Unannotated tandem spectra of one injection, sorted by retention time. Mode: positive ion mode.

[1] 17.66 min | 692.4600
183.9919	53.6
235.1091	3.8
291.2114	5.0
335.1859	2.1
507.3459	2.9
545.2608	7.7
549.2718	2.6
562.2538	5.4
563.2573	25.0
578.2492	8.7
600.3917	6.2
601.3295	39.4
618.4075	23.3
619.3308	100.0
619.9773	3.4
632.4197	7.3
657.4109	32.3
674.4140	22.4
675.4338	83.0

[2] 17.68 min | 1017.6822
104.1065	18.5
184.0724	100.0
478.3275	5.8
496.3372	17.3
522.3531	3.7

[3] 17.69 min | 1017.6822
478.3270	17.4
496.3390	95.1
504.3633	11.3
510.3652	7.6
522.3428	100.0
536.3689	5.3
625.4486	40.2
679.4282	7.0
958.7357	2.5

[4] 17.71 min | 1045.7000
504.3617	13.2
505.3200	12.6
506.4386	6.0
522.3376	100.0
523.3520	96.3
524.3314	84.6
524.9897	2.6
536.3818	5.4
537.3565	8.4
538.4261	9.2
705.3782	4.5
706.4689	9.1
707.4891	13.6
986.6491	2.7

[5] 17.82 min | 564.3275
150.9524	13.4
165.0349	3.6
195.0032	2.6
209.0421	8.0
239.0010	2.6
283.0183	10.6
291.1892	5.8
327.0624	3.9
335.1962	5.4
421.1116	100.0
421.7442	3.6
546.4780	2.0
547.2938	24.1

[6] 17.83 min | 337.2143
107.0405	7.6
145.0004	2.8
149.0365	8.2
201.0493	32.5
229.1051	5.9
243.1113	2.5
267.2000	2.4
279.1421	3.8
281.1140	100.0
295.1825	3.3
301.2563	8.6
302.2617	4.5
309.1779	17.6
319.2501	34.2
320.2730	13.8
337.2173	2.9

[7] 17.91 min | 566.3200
93.0695	3.6
109.0225	3.2
121.0643	49.4
122.0677	3.2
133.0855	2.1
147.0798	10.9
149.0955	2.7
151.0150	13.9
152.0187	4.8
153.0120	100.0
153.0458	2.1
163.1108	2.1
165.0904	20.5
209.1162	3.6
247.2045	24.9
291.2305	9.5

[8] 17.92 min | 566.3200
152.9510	11.8
165.0361	3.4
209.0565	7.8
241.0240	2.5
285.0334	9.3
291.1693	5.1
297.0846	2.1
329.0715	3.0
335.2202	4.7
422.2236	8.1
423.1408	100.0
548.5226	2.1
549.2954	25.1

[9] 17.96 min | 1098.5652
419.2540	11.8
545.3914	2.1
569.3113	17.0
703.3553	100.0
813.3924	9.5
853.4863	12.5
947.3483	5.5
987.4792	100.0
988.4166	4.1
1042.5826	2.7
1080.5491	4.0
1081.4447	2.4

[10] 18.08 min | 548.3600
252.1018	5.2
253.1074	4.0
265.1504	10.3
291.1426	5.3
293.0991	4.5
340.2348	8.1
353.2357	6.8
354.2417	5.2
358.3226	4.1
367.2578	9.3
372.2272	5.8
378.1903	6.3
379.2016	20.0
383.2924	7.8
384.2758	23.1
396.2798	8.0
397.2682	38.1
399.2247	5.6
400.2175	14.5
412.2708	5.2
413.2476	8.8
414.2403	16.5
419.1092	17.8
425.2990	14.9
427.3339	4.6
428.2487	9.9
441.3313	15.6
442.3162	74.0
443.2549	6.4
457.2978	8.9
461.1428	4.5
471.3650	11.5
472.3550	100.0
485.3287	28.4
530.3280	10.5
531.3361	40.5

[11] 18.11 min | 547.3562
252.1547	6.0
264.1562	5.1
290.1812	8.0
292.1794	5.2
307.1688	4.1
308.2066	3.8
321.1652	2.9
336.2125	3.0
339.2524	11.1
352.1745	9.7
353.2632	7.1
357.2350	4.9
366.2629	11.6
371.2665	7.1
378.1968	26.4
383.2450	30.6
385.2762	3.9
387.2534	3.9
396.2976	42.7
399.2402	19.2
401.2583	4.2
411.2990	4.7
412.3143	4.5
413.2462	20.3
424.3047	17.0
427.2513	11.0
440.4075	9.1
441.3334	76.9
454.3244	3.0
455.3115	3.8
456.3310	8.9
471.3163	100.0
471.9366	3.0
484.3096	27.5
529.3013	5.3
530.3390	35.6

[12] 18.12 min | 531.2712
117.0445	6.1
119.0614	16.5
133.0345	15.5
161.0761	4.2
165.0664	2.1
205.1022	2.2
209.1016	5.2
217.0973	2.6
235.1432	30.7
237.1639	3.3
243.0928	14.4
247.1390	3.6
249.1286	3.1
253.1422	2.0
261.0860	5.0
277.0887	2.3
279.1264	8.0
291.2428	8.2
292.2373	2.1
307.0826	29.4
335.2471	7.6
373.1947	9.2
387.2234	52.4
388.2300	12.2
389.3171	100.0
390.3214	79.4
397.1926	20.8
411.1940	44.4
512.3725	12.0
513.3728	73.9
514.3498	23.6

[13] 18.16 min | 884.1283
339.9714	12.2
510.0802	100.0
528.0669	8.5
867.0099	13.5

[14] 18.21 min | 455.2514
301.1906	2.2
303.1798	3.5
313.2027	3.1
314.2114	18.0
315.1612	6.5
366.1804	3.2
371.2149	2.0
381.1765	99.2
382.0199	2.1
385.2780	43.9
394.2002	2.0
395.2336	2.0
397.2905	2.3
398.2393	8.1
399.2017	18.6
409.1705	2.4
417.3274	2.8
419.2581	8.1
437.2708	100.0
438.3094	3.2
446.7724	17.3
447.4018	2.3

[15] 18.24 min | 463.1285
196.9839	23.6
333.2713	5.1
334.2010	7.0
337.1879	3.6
347.2246	8.9
351.2264	4.0
360.3748	5.8
361.2447	12.4
363.2454	3.7
372.2339	4.5
375.3124	15.0
379.2696	9.1
381.2873	27.9
389.1230	66.4
390.2941	10.0
391.7459	4.4
393.2461	9.0
403.2672	4.1
407.1948	77.3
416.3008	6.3
417.2966	33.2
419.2487	8.3
420.2840	23.5
425.2669	4.9
427.2161	26.8
428.2901	7.4
430.3026	6.5
431.2565	45.3
433.4002	5.9
434.3991	4.1
435.3874	43.0
444.4079	17.3
445.2529	100.0
446.2149	29.8
454.6606	9.6
463.1319	81.5

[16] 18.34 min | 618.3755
235.0959	3.1
255.1675	2.7
279.2207	3.6
289.2606	8.2
291.2672	6.8
292.2680	3.5
335.2828	10.3
336.3050	3.1
341.2239	2.7
349.2730	2.8
364.3185	6.7
390.2006	3.8
397.1559	2.7
419.2833	2.6
433.1971	9.8
447.3994	3.8
461.1481	3.9
475.3669	7.2
477.3302	4.0
492.3153	4.0
498.0165	3.3
504.3849	3.3
529.2806	3.3
530.3881	6.0
531.2672	55.4
545.4142	3.2
562.4423	6.6
572.4707	4.2
573.4962	8.3
575.4249	5.7
582.4523	8.8
583.4369	7.4
588.3013	3.7
600.3192	46.0
601.4096	100.0
609.5339	5.0

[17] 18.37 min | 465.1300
133.0335	7.5
171.0848	88.5
172.0910	57.3
177.1244	7.5
210.9437	3.7
221.1355	2.1
265.2344	3.6
271.1908	20.0
283.1139	32.4
315.2971	11.2
335.2616	3.2
349.3135	2.6
353.2396	3.9
363.2487	2.8
365.3236	2.7
367.3076	2.4
377.2639	6.9
383.2859	6.8
391.1688	30.4
395.1809	22.1
405.2646	6.1
409.2115	39.7
419.3361	15.8
421.3500	7.1
427.3183	4.5
429.3257	10.9
433.2457	2.1
437.2662	7.5
446.4242	6.6
447.3078	57.3
448.2995	100.0
449.3085	3.4
456.1790	2.7
456.9167	2.9

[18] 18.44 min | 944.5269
419.2896	11.2
549.4835	37.3
569.3774	23.3
616.4689	10.4
683.6544	10.0
684.5323	36.2
689.4634	10.8
703.3894	11.4
724.5582	9.7
741.6358	14.1
759.5913	20.2
793.4975	29.8
810.5756	10.1
814.3936	11.4
825.5484	18.7
833.5342	81.5
842.4788	9.8
843.7302	10.7
857.4608	12.4
858.2665	11.1
859.5312	12.9
868.6249	9.7
871.6212	9.4
883.4618	10.5
884.6108	11.3
898.7172	31.1
900.5120	9.7
908.7957	13.3
909.5528	17.0
912.4504	14.8
914.6772	9.6
925.9435	32.2
926.7228	100.0
927.6243	84.8
935.6702	17.3
944.5132	94.5

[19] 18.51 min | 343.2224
191.0564	2.5
203.1652	2.2
216.9551	2.9
231.1250	5.7
233.0760	6.8
240.2040	8.5
241.1798	3.6
243.1699	6.4
245.1800	3.3
247.2160	2.6
251.1966	2.0
255.1834	2.3
257.1391	2.5
259.1399	4.5
261.1594	3.0
269.1866	7.8
273.2072	5.5
282.1815	2.2
283.2124	6.6
285.2514	4.8
286.1669	11.9
287.1082	50.9
297.1895	11.3
299.1674	6.0
301.1461	6.9
307.1631	14.5
311.1668	6.8
313.0681	5.1
314.3539	3.3
315.1783	88.2
315.8239	6.7
324.2235	12.6
325.1970	100.0
326.7741	19.0

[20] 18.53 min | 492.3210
104.1067	26.4
141.9101	14.1
145.1206	11.5
149.0949	20.2
158.8291	12.5
160.1568	11.0
184.0723	71.1
232.8429	12.6
233.1150	21.9
270.2762	24.8
283.8471	12.6
303.2271	19.2
304.2288	14.7
317.1716	29.8
324.1060	51.1
330.9822	12.4
343.2153	17.0
362.1553	41.3
377.2919	15.9
379.1638	17.9
380.1685	60.2
385.3040	55.2
386.3094	100.0
418.2185	16.9
420.2909	16.4
422.2855	19.2
436.2315	38.1
440.5291	13.9

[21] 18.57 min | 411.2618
111.0437	1.8
119.0849	1.2
133.0642	15.8
233.1494	1.6
245.1497	7.8
269.1265	1.5
281.1266	48.5
293.2079	1.6
305.2069	8.3
315.2276	35.7
327.0769	11.6
337.2140	1.9
341.1836	45.2
351.2039	22.7
355.1893	2.1
369.1235	5.8
375.2848	57.1
393.2769	4.4
411.2597	100.0

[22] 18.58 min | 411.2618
133.0082	2.5
271.1130	4.7
281.1163	10.2
315.3012	2.3
341.1759	24.5
351.1726	100.0
355.1829	8.4
369.1186	7.8
375.2814	13.5
393.2632	15.3
394.2507	2.2
402.7754	2.9
411.2585	7.1

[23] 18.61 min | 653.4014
151.0510	8.4
184.1609	19.8
233.1314	11.3
259.1260	23.4
291.2525	10.1
335.1636	32.6
341.3732	10.3
369.3096	7.2
377.3230	15.5
379.2231	9.4
391.1247	46.8
444.4085	10.7
468.4044	10.5
493.3724	16.1
510.2814	12.3
511.3301	9.7
519.3705	9.5
529.4802	9.9
530.4393	17.4
541.2716	8.4
579.4756	6.7
593.4882	7.9
594.9787	7.2
597.3519	86.8
598.2649	14.8
604.4804	7.7
607.4538	10.5
611.4711	8.6
617.7886	11.9
618.4647	7.5
623.4464	21.3
635.3790	100.0
636.3660	71.8
637.2627	22.1
638.9360	11.0
644.7010	8.0

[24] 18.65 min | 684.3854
121.0644	8.1
149.0441	10.8
165.0915	6.0
179.1723	4.2
184.0724	100.0
225.0414	10.2
226.7988	3.8
239.0937	5.4
244.8246	4.3
285.0088	10.9
339.8695	4.7
341.0179	6.2
359.0262	21.5
361.2964	4.9
524.1279	4.7
528.9556	5.1

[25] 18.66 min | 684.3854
183.9938	3.9
355.1052	2.3
419.1915	7.4
429.0785	10.5
573.3149	20.5
628.3523	2.4
649.4705	2.1
666.5199	12.1
667.3815	100.0

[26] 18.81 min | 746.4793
184.0919	5.7
272.2124	2.6
291.2288	4.5
335.1916	3.4
359.3350	2.0
491.2366	3.0
543.3041	3.1
559.3182	2.5
561.3690	8.4
599.2914	42.8
605.5637	7.5
617.3095	100.0
655.3687	55.6
673.2769	33.7
678.4821	2.1
685.4493	4.3
686.3091	2.6
690.3986	2.3
710.4285	2.0
711.4268	56.5
716.3846	2.5
728.2449	19.1
729.4567	42.2
730.7695	3.8

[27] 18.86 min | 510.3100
104.1066	21.8
184.0725	100.0
191.0330	3.1
247.0951	6.9
270.2782	2.0
367.2821	11.3
368.2856	9.5
369.2885	46.5
492.3423	5.1

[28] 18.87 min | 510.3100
184.0087	28.2
247.0364	7.2
367.2494	21.7
368.2451	19.7
369.2676	100.0
454.2523	2.1
466.4567	2.4
492.3386	52.1
493.2860	8.4

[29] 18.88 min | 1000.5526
265.1733	6.6
327.1863	6.5
457.2778	8.8
475.2633	17.4
549.2823	100.0
569.3369	9.1
609.3432	2.6
741.4252	43.5
759.3566	59.4
793.4625	17.2
833.4987	42.5
964.4689	2.4
965.5528	28.7
982.6275	7.0
983.5893	4.5

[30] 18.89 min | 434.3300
124.9994	2.4
184.0727	1.8
233.1497	1.7
263.1602	7.1
264.1638	3.2
315.2278	1.7
316.2308	1.6
333.2383	72.1
334.2412	60.1
345.2383	1.5
346.2411	1.5
363.2486	10.1
364.2514	9.4
403.3152	4.2
404.3192	6.1
415.3162	3.6
416.3194	5.4
434.3298	100.0

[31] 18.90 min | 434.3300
333.2124	100.0
334.2005	47.5
334.8670	2.4
363.2392	67.6
364.2146	34.2
403.2965	11.1
404.3198	10.6
415.3039	15.6
416.2972	19.3
417.2663	2.2

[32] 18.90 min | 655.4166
95.0850	5.7
115.9436	3.6
133.0849	3.9
184.0727	100.0
185.0764	13.6
194.8800	3.5
203.1067	4.6
219.1730	24.9
249.1018	4.0
259.1686	31.3
298.3091	58.9
323.3127	6.0
324.3055	13.7
333.2432	7.3
339.3004	5.6
340.3012	7.3
343.1249	4.5
354.4381	3.6
367.9402	3.7
382.4597	4.3
423.3494	4.0
495.7662	4.7
543.1928	12.5
543.9124	4.1
548.4107	3.8
580.8806	21.9
595.9406	5.1
596.9147	44.9
599.2374	9.1
599.3621	9.2
614.9251	9.2
637.9769	54.2

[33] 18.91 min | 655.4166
183.9825	9.3
259.0716	14.9
298.2486	11.0
324.2975	2.9
519.2798	3.6
543.2735	3.4
581.3364	9.7
596.7508	3.5
598.4465	2.1
599.3022	40.0
600.2719	4.4
625.3716	3.4
637.4415	100.0
638.3763	6.5
639.0534	2.3

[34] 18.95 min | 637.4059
188.0521	3.1
203.0654	9.3
259.1224	100.0
260.1353	3.7
379.2378	2.3
581.3451	18.1

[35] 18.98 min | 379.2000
133.0871	2.7
177.0608	2.7
195.0783	7.3
196.0948	4.7
219.1572	5.1
267.1747	2.4
271.2961	2.1
272.3134	3.0
295.2544	2.2
304.1872	2.4
315.2454	3.0
319.3138	2.5
321.3257	2.0
323.1581	100.0
333.2173	5.9
337.2626	2.5
343.2138	53.2
344.2115	4.3
345.1665	2.2
346.1861	25.0
347.1953	35.9
351.2249	17.6
360.2983	5.5
361.2496	40.4
362.2205	5.2

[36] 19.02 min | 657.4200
259.0836	2.9
260.1160	3.0
261.1078	2.4
298.1939	5.7
299.2053	4.4
325.2408	2.4
341.3002	4.8
537.2747	6.1
540.3892	3.2
579.2640	4.4
583.3470	4.5
587.3871	2.0
597.2922	10.6
597.9850	3.2
599.0345	4.6
600.4182	3.4
601.2725	15.9
602.3411	3.1
611.3763	9.7
615.4058	2.4
621.3485	5.7
622.3995	6.5
623.3155	6.2
627.4050	12.4
639.2935	100.0
640.2479	41.9
641.4025	4.3
645.1403	2.0

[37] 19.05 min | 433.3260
320.8771	2.3
322.9421	2.3
333.2262	100.0
345.2251	3.1
363.2453	61.6
377.1952	5.2
403.3126	26.9
415.2891	41.7
416.3490	2.6
433.3246	32.6

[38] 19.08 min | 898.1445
339.9557	11.8
496.0858	2.3
524.1016	100.0
542.0854	9.8
837.5729	2.7
880.4718	3.0
881.1737	11.0

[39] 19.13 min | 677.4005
183.9907	2.4
617.4218	87.0
618.4022	2.2
647.5054	2.9
659.5995	6.4
660.4257	100.0
661.0383	3.5

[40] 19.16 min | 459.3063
219.0694	3.4
233.0941	2.6
264.1381	6.8
290.1395	25.6
292.1645	4.9
298.2604	2.2
308.1102	5.3
311.1209	25.3
325.1384	35.9
336.1896	3.6
339.1695	25.8
353.1586	10.0
366.2242	35.5
367.2060	8.9
383.2377	100.0
385.2378	2.8
386.2281	3.2
395.3483	2.2
396.2187	70.5
403.1685	36.2
413.2445	5.7
423.3061	2.3
441.2650	16.3
442.2517	54.6

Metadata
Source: Homo sapiens
Mass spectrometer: LTQ Orbitrap Velos
Preparation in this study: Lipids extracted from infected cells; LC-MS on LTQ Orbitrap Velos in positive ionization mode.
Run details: method: lipidomics, positive ionization, LTQ Orbitrap Velos; strain: 2B4; material: cells; treatment: icSARS-CoV infection; dose: MOI 5; time: 0 h post-infection
Study: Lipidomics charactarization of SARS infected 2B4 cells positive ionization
